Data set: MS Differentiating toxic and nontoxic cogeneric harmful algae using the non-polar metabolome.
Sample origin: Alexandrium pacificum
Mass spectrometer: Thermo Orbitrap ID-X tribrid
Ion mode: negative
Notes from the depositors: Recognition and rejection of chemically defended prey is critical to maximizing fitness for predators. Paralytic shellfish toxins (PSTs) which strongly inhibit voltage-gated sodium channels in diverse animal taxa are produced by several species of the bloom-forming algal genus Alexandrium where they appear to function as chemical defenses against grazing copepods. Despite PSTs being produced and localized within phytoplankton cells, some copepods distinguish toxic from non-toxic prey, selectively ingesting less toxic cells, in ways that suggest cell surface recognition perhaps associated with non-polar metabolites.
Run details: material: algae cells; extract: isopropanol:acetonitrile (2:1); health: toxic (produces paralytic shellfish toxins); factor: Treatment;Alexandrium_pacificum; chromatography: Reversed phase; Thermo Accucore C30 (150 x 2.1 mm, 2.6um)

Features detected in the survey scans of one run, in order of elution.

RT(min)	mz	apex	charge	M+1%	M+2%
2.56	878.600	1.8e5	-	-	-
2.56	629.381	1.5e5	-	-	-
2.56	355.019	1.5e5	-	-	-
2.56	747.469	1.3e5	-	-	-
2.57	479.411	5.9e5	1	33	-
2.57	949.517	2.5e5	1	54	-
2.57	523.474	2.4e5	-	-	-
2.57	613.386	1.6e5	-	-	-
2.57	433.273	1.5e5	-	-	-
2.57	961.518	1.5e5	-	-	-
2.57	387.026	1.4e5	-	-	-
2.57	729.458	1.3e5	-	-	-
2.58	549.454	3.6e5	-	-	-
2.58	876.584	2.9e5	-	-	-
2.58	438.367	2.6e5	-	-	-
2.58	529.366	2.5e5	-	-	-
2.58	609.400	2.4e5	1	54	-
2.58	173.436	1.9e5	-	-	-
2.58	345.104	1.8e5	-	-	-
2.58	718.467	1.4e5	-	-	-
2.58	456.378	1.2e5	-	-	-
2.58	564.367	1.1e5	-	-	-
2.59	869.575	5.3e5	1	51	19
2.59	963.489	4.0e5	1	62	27
2.59	669.437	2.8e5	-	-	-
2.59	792.472	1.5e5	-	-	-
2.59	1033.575	1.5e5	-	-	-
2.59	192.989	1.3e5	-	-	-
2.59	868.507	1.3e5	-	-	-
2.60	898.508	1.5e5	-	-	-
2.60	405.017	1.5e5	-	-	-
2.61	678.495	2.4e5	-	-	-
2.61	693.437	2.4e5	-	-	-
2.61	828.548	2.0e5	-	-	-
2.61	590.427	1.9e5	-	-	-
2.61	1162.920	1.7e5	-	-	-
2.61	391.001	1.6e5	-	-	-
2.61	487.020	1.6e5	-	-	-
2.62	425.400	4.2e5	-	-	-
2.62	701.487	2.9e5	-	-	-
2.62	499.322	2.4e5	-	-	-
2.62	367.321	1.9e5	-	-	-
2.62	609.436	1.5e5	-	-	-
2.62	421.369	1.5e5	-	-	-
2.62	641.499	1.3e5	-	-	-
2.62	787.479	1.2e5	-	-	-
2.62	323.013	1.1e5	-	-	-
2.63	595.494	6.8e5	1	46	-
2.63	459.363	5.9e5	-	-	-
2.63	507.443	4.9e5	1	32	-
2.63	475.328	4.9e5	-	-	-
2.63	439.391	3.5e5	-	-	-
2.63	767.511	3.3e5	1	68	-
2.63	1112.923	3.2e5	1	31	-
2.63	553.483	3.2e5	1	45	-
2.63	768.482	3.0e5	-	-	-
2.63	653.536	2.9e5	-	-	-
2.63	483.443	2.9e5	-	-	-
2.63	667.552	2.7e5	1	38	-
2.63	621.510	2.7e5	-	-	-
2.63	773.440	2.6e5	1	73	-
2.63	381.337	2.6e5	-	-	-
2.63	639.447	2.5e5	-	-	-
2.63	477.344	2.4e5	-	-	-
2.63	536.441	2.4e5	-	-	-
2.63	624.492	2.2e5	-	-	-
2.63	799.477	2.1e5	-	-	-
2.63	639.520	2.0e5	-	-	-
2.63	674.467	1.9e5	-	-	-
2.63	677.419	1.9e5	-	-	-
2.63	675.404	1.7e5	-	-	-
2.63	701.419	1.7e5	-	-	-
2.63	751.573	1.7e5	-	-	-
2.63	654.503	1.4e5	-	-	-
2.63	567.499	1.4e5	-	-	-
2.63	682.534	1.4e5	-	-	-
2.63	673.408	1.3e5	-	-	-
2.63	739.480	1.3e5	-	-	-
2.63	671.429	1.3e5	-	-	-
2.63	688.492	1.2e5	-	-	-
2.63	673.445	1.1e5	-	-	-
2.64	637.505	5.5e5	1	29	-
2.64	881.509	5.0e5	1	30	-
2.64	505.427	5.0e5	-	-	-
2.64	353.163	4.5e5	-	-	-
2.64	651.520	4.4e5	-	-	-
2.64	658.472	4.3e5	-	-	-
2.64	679.515	3.9e5	1	34	-
2.64	509.386	3.8e5	-	-	-
2.64	698.521	3.8e5	1	44	-
2.64	665.536	3.7e5	-	-	-
2.64	625.504	3.5e5	-	-	-
2.64	173.435	3.5e5	-	-	-
2.64	569.478	3.5e5	-	-	-
2.64	911.586	3.4e5	1	49	-
2.64	594.395	3.4e5	-	-	-
2.64	667.479	3.3e5	1	56	-
2.64	761.467	3.1e5	1	59	-
2.64	667.515	3.0e5	-	-	-
2.64	635.525	2.9e5	-	-	-
2.64	563.468	2.8e5	-	-	-
2.64	723.484	2.8e5	-	-	-
2.64	798.493	2.7e5	-	-	-
2.64	555.463	2.6e5	-	-	-
2.64	293.176	2.5e5	-	-	-
2.64	583.494	2.5e5	-	-	-
2.64	695.547	2.4e5	-	-	-
2.64	463.344	2.3e5	-	-	-
2.64	156.981	2.3e5	-	-	-
2.64	723.542	2.3e5	-	-	-
2.64	707.474	2.1e5	-	-	-
2.64	735.578	2.1e5	-	-	-
2.64	751.477	2.0e5	-	-	-
2.64	677.536	2.0e5	-	-	-
2.64	165.041	1.9e5	-	-	-
2.64	619.494	1.8e5	-	-	-
2.64	863.528	1.8e5	-	-	-
2.64	683.510	1.8e5	-	-	-
2.64	637.432	1.8e5	-	-	-
2.64	767.451	1.8e5	-	-	-
2.64	843.489	1.8e5	-	-	-
2.64	709.562	1.8e5	-	-	-
2.64	611.525	1.7e5	-	-	-
2.64	807.452	1.7e5	-	-	-
2.64	463.380	1.7e5	-	-	-
2.64	691.552	1.6e5	-	-	-
2.64	384.161	1.5e5	-	-	-
2.64	909.481	1.5e5	-	-	-
2.64	679.498	1.5e5	-	-	-
2.64	685.407	1.4e5	-	-	-
2.64	779.605	1.4e5	-	-	-
2.64	785.462	1.3e5	-	-	-
2.64	739.573	1.2e5	-	-	-
2.64	705.531	1.2e5	-	-	-
2.64	655.397	1.2e5	-	-	-
2.64	651.447	1.1e5	-	-	-
2.65	656.456	3.6e5	1	47	-
2.65	231.932	3.5e5	-	-	-
2.65	917.605	3.4e5	-	-	-
2.65	933.546	3.0e5	-	-	-
2.65	897.504	2.7e5	-	-	-
2.65	737.454	2.6e5	-	-	-
2.65	654.495	2.5e5	-	-	-
2.65	1014.535	2.1e5	-	-	-
2.65	339.209	1.9e5	-	-	-
2.65	721.562	1.8e5	-	-	-
2.65	677.440	1.7e5	-	-	-
2.65	716.451	1.7e5	-	-	-
2.65	723.448	1.4e5	-	-	-
2.65	241.011	1.1e5	-	-	-
2.66	688.483	5.5e5	1	46	-
2.66	930.531	4.5e5	-	-	-
2.66	883.590	3.2e5	1	65	-
2.66	697.385	1.7e5	-	-	-
2.66	1689.972	6.0e5	1	83	54
2.66	755.474	5.8e5	1	58	-
2.66	698.485	5.6e5	1	41	28
2.66	1089.511	4.4e5	1	56	-
2.66	597.391	3.4e5	1	39	-
2.66	919.602	2.4e5	-	-	-
2.66	771.427	2.0e5	-	-	-
2.66	1104.510	1.6e5	-	-	-
2.66	869.452	1.5e5	-	-	-
2.66	711.541	1.5e5	-	-	-
2.67	255.233	4.5e5	-	-	-
2.67	936.606	3.1e5	1	64	-
2.67	992.523	2.7e5	-	-	-
2.67	953.650	1.7e5	-	-	-
2.67	681.401	1.6e5	-	-	-
2.67	918.608	1.4e5	-	-	-
2.67	1765.951	1.4e5	-	-	-
2.68	465.305	6.9e5	1	29	-
2.68	929.528	5.1e5	-	-	-
2.68	883.467	2.1e5	1	68	-
2.68	929.513	2.0e5	-	-	-
2.68	696.469	1.3e5	-	-	-
2.68	635.452	1.1e5	-	-	-
2.69	479.339	4.1e5	1	36	-
2.69	717.435	2.5e5	1	51	-
2.69	605.453	2.3e5	-	-	-
2.69	912.561	1.5e5	-	-	-
2.69	689.454	1.3e5	-	-	-
2.69	712.396	1.2e5	-	-	-
2.70	838.605	3.0e5	1	62	-
2.70	281.249	2.8e5	-	-	-
2.70	782.488	2.5e5	-	-	-
2.70	1017.471	1.7e5	-	-	-
2.70	662.464	1.6e5	-	-	-
2.70	881.629	1.6e5	-	-	-
2.70	948.585	1.5e5	-	-	-
2.70	382.174	1.4e5	-	-	-
2.70	653.427	1.3e5	-	-	-
2.70	643.396	1.3e5	-	-	-
2.70	373.010	1.2e5	-	-	-
2.71	851.564	2.2e5	1	61	-
2.71	613.435	1.9e5	-	-	-
2.71	641.463	1.3e5	-	-	-
2.72	719.452	6.7e5	1	52	-
2.72	1022.658	4.0e5	1	79	-
2.72	577.483	3.3e5	1	55	-
2.72	405.299	3.0e5	-	-	-
2.72	853.478	2.9e5	1	77	-
2.72	687.505	2.9e5	-	-	-
2.72	652.479	2.8e5	1	39	-
2.72	672.488	2.7e5	-	-	-
2.72	725.419	2.3e5	-	-	-
2.72	661.482	2.3e5	-	-	-
2.72	774.516	2.1e5	-	-	-
2.72	503.390	2.1e5	-	-	-
2.72	805.490	1.8e5	-	-	-
2.72	838.495	1.7e5	-	-	-
2.72	160.974	1.5e5	-	-	-
2.72	753.412	1.5e5	-	-	-
2.72	665.406	1.4e5	-	-	-
2.72	769.466	1.4e5	-	-	-
2.72	466.299	1.3e5	-	-	-
2.72	700.501	1.2e5	-	-	-
2.73	609.510	6.7e5	-	-	-
2.73	637.468	5.4e5	1	40	-
2.73	865.543	4.7e5	1	60	-
2.73	457.298	4.4e5	-	-	-
2.73	439.416	4.3e5	1	35	-
2.73	527.397	4.2e5	-	-	-
2.73	369.337	3.8e5	-	-	-
2.73	836.509	3.5e5	-	-	-
2.73	855.595	3.2e5	-	-	-
2.73	879.559	3.2e5	1	51	-
2.73	727.435	3.0e5	1	57	52
2.73	673.480	2.9e5	-	-	-
2.73	649.408	2.6e5	-	-	-
2.73	1165.617	2.4e5	-	-	-
2.73	671.453	2.3e5	-	-	-
2.73	458.227	2.3e5	-	-	-
2.73	709.422	2.2e5	-	-	-
2.73	1303.670	2.2e5	-	-	-
2.73	868.562	2.1e5	-	-	-
2.73	576.430	2.1e5	-	-	-
2.73	455.232	1.9e5	-	-	-
2.73	1295.823	1.9e5	-	-	-
2.73	775.456	1.8e5	-	-	-
2.73	665.463	1.8e5	-	-	-
2.73	669.458	1.8e5	-	-	-
2.73	686.503	1.7e5	-	-	-
2.73	636.529	1.7e5	-	-	-
2.73	550.457	1.5e5	-	-	-
2.73	939.616	1.3e5	-	-	-
2.73	755.409	1.3e5	-	-	-
2.73	291.008	1.3e5	-	-	-
2.73	507.406	1.2e5	-	-	-
2.73	707.474	1.2e5	-	-	-
2.73	790.498	1.2e5	-	-	-
2.73	821.553	1.1e5	-	-	-
2.74	507.443	7.2e5	1	27	-
2.74	341.269	6.3e5	-	-	-
2.74	742.466	4.9e5	1	37	-
2.74	780.521	4.7e5	1	54	-
2.74	635.416	4.2e5	1	40	-
2.74	713.464	4.2e5	-	-	-
2.74	909.569	4.1e5	1	57	-
2.74	607.494	4.0e5	1	43	-
2.74	887.541	3.9e5	1	52	-
2.74	431.299	3.7e5	-	-	-
2.74	580.385	2.9e5	-	-	-
2.74	497.458	2.9e5	-	-	-
2.74	809.449	2.8e5	1	66	-
2.74	927.617	2.8e5	1	46	-
2.74	682.472	2.5e5	-	-	-
2.74	843.489	2.5e5	-	-	-
2.74	173.436	2.4e5	-	-	-
2.74	663.484	2.3e5	-	-	-
2.74	757.466	2.3e5	-	-	-
2.74	637.386	2.2e5	-	-	-
2.74	622.505	2.0e5	-	-	-
2.74	469.402	1.7e5	-	-	-
2.74	597.510	1.5e5	-	-	-
2.74	749.594	1.4e5	-	-	-
2.74	631.458	1.3e5	-	-	-
2.74	581.514	1.3e5	-	-	-
2.74	456.302	1.2e5	-	-	-
2.74	511.401	1.2e5	-	-	-
2.75	787.464	5.7e5	1	51	-
2.75	684.488	5.4e5	1	60	-
2.75	623.525	3.3e5	-	-	-
2.75	587.431	2.8e5	-	-	-
2.75	903.536	2.6e5	1	56	73
2.75	731.474	2.5e5	-	-	-
2.75	785.452	2.5e5	-	-	-
2.75	649.541	2.4e5	-	-	-
2.75	395.353	2.2e5	-	-	-
2.75	759.482	2.0e5	-	-	-
2.75	989.548	1.9e5	-	-	-
2.75	547.377	1.7e5	-	-	-
2.75	652.524	1.6e5	-	-	-
2.75	159.979	1.5e5	-	-	-
2.75	383.353	1.4e5	-	-	-
2.75	702.472	1.4e5	-	-	-
2.75	695.391	1.4e5	-	-	-
2.75	633.510	1.3e5	-	-	-
2.75	537.417	1.3e5	-	-	-
2.75	605.478	1.3e5	-	-	-
2.75	241.011	1.2e5	-	-	-
2.75	607.458	1.1e5	-	-	-
2.76	738.457	6.7e5	1	39	51
2.76	1131.754	5.0e5	1	73	34
2.76	873.504	5.0e5	1	57	-
2.76	695.453	2.2e5	1	40	-
2.76	666.467	1.3e5	-	-	-
2.76	520.365	1.3e5	-	-	-
2.76	757.490	1.2e5	-	-	-
2.77	1744.016	2.1e5	1	98	76
2.77	699.423	1.9e5	-	-	-
2.77	675.424	1.8e5	-	-	-
2.77	835.467	1.7e5	1	59	-
2.77	511.474	1.2e5	-	-	-
2.77	1176.771	1.1e5	-	-	-
2.78	858.574	4.7e5	1	54	-
2.78	1768.014	3.8e5	1	107	67
2.78	765.459	3.5e5	1	58	-
2.78	697.407	3.0e5	-	-	-
2.78	1644.055	2.9e5	1	46	-
2.78	765.589	1.7e5	-	-	-
2.78	991.520	1.4e5	-	-	-
2.78	715.126	1.4e5	-	-	-
2.78	683.416	1.4e5	-	-	-
2.78	859.468	1.1e5	-	-	-
2.78	849.549	1.1e5	-	-	-
2.78	710.485	5.4e5	1	54	-
2.78	700.456	3.5e5	-	-	-
2.78	457.402	3.3e5	-	-	-
2.78	610.513	2.4e5	-	-	-
2.78	749.485	2.0e5	-	-	-
2.78	857.506	1.9e5	-	-	-
2.78	624.529	1.6e5	-	-	-
2.78	694.490	1.5e5	-	-	-
2.78	1646.922	1.4e5	-	-	-
2.78	928.637	1.4e5	-	-	-
2.78	927.634	1.1e5	-	-	-
2.78	702.453	1.1e5	-	-	-
2.79	824.462	2.6e5	-	-	-
2.79	735.436	2.4e5	-	-	-
2.79	796.504	2.2e5	-	-	-
2.79	714.467	2.0e5	-	-	-
2.79	783.436	1.8e5	-	-	-
2.79	923.447	1.6e5	-	-	-
2.79	696.514	1.3e5	-	-	-
2.79	718.467	1.3e5	-	-	-
2.80	656.466	6.5e5	1	36	37
2.80	480.370	5.4e5	1	30	-
2.80	690.467	3.3e5	1	21	-
2.80	851.441	2.7e5	1	45	-
2.80	683.486	2.4e5	-	-	-
2.80	1069.536	2.2e5	1	73	-
2.80	561.416	2.2e5	-	-	-
2.80	649.468	2.1e5	-	-	-
2.80	620.489	1.6e5	-	-	-
2.80	693.494	1.2e5	-	-	-
2.81	657.412	6.8e5	1	39	-
2.81	667.422	1.7e5	-	-	-
2.81	892.661	1.4e5	-	-	-
2.81	772.559	1.4e5	-	-	-
2.81	702.480	1.4e5	-	-	-
2.82	541.412	6.3e5	1	31	-
2.82	715.418	3.5e5	1	50	-
2.82	509.459	3.3e5	1	35	-
2.82	565.520	2.6e5	1	46	-
2.82	847.522	2.5e5	-	-	-
2.82	854.528	2.5e5	-	-	-
2.82	435.327	2.3e5	-	-	-
2.82	345.104	1.6e5	-	-	-
2.82	341.004	1.2e5	-	-	-
2.82	497.386	1.2e5	-	-	-
2.82	794.452	1.2e5	-	-	-
2.83	833.509	6.5e5	1	42	-
2.83	734.483	4.6e5	1	44	-
2.83	862.548	3.1e5	1	50	-
2.83	853.544	1.7e5	-	-	-
2.83	744.454	1.7e5	-	-	-
2.83	451.416	1.5e5	-	-	-
2.83	587.431	1.5e5	-	-	-
2.83	663.484	1.4e5	-	-	-
2.83	665.500	1.3e5	-	-	-
2.83	711.505	1.2e5	-	-	-
2.83	764.443	1.1e5	-	-	-
2.84	723.578	2.0e5	-	-	-
2.84	971.607	1.5e5	-	-	-
2.84	727.500	1.4e5	-	-	-
2.84	778.457	1.4e5	-	-	-
2.84	673.467	1.2e5	-	-	-
2.85	881.575	7.1e5	1	66	-
2.85	634.469	6.3e5	1	38	-
2.85	967.665	4.5e5	1	46	32
2.85	825.471	3.4e5	1	72	48
2.85	1117.542	3.4e5	1	53	-
2.85	533.459	3.1e5	1	39	-
2.85	931.689	2.8e5	1	64	-
2.85	756.527	2.2e5	-	-	-
2.85	833.483	1.5e5	-	-	-
2.85	757.465	1.3e5	-	-	-
2.86	727.454	3.8e5	1	57	-
2.86	767.475	3.5e5	-	-	-
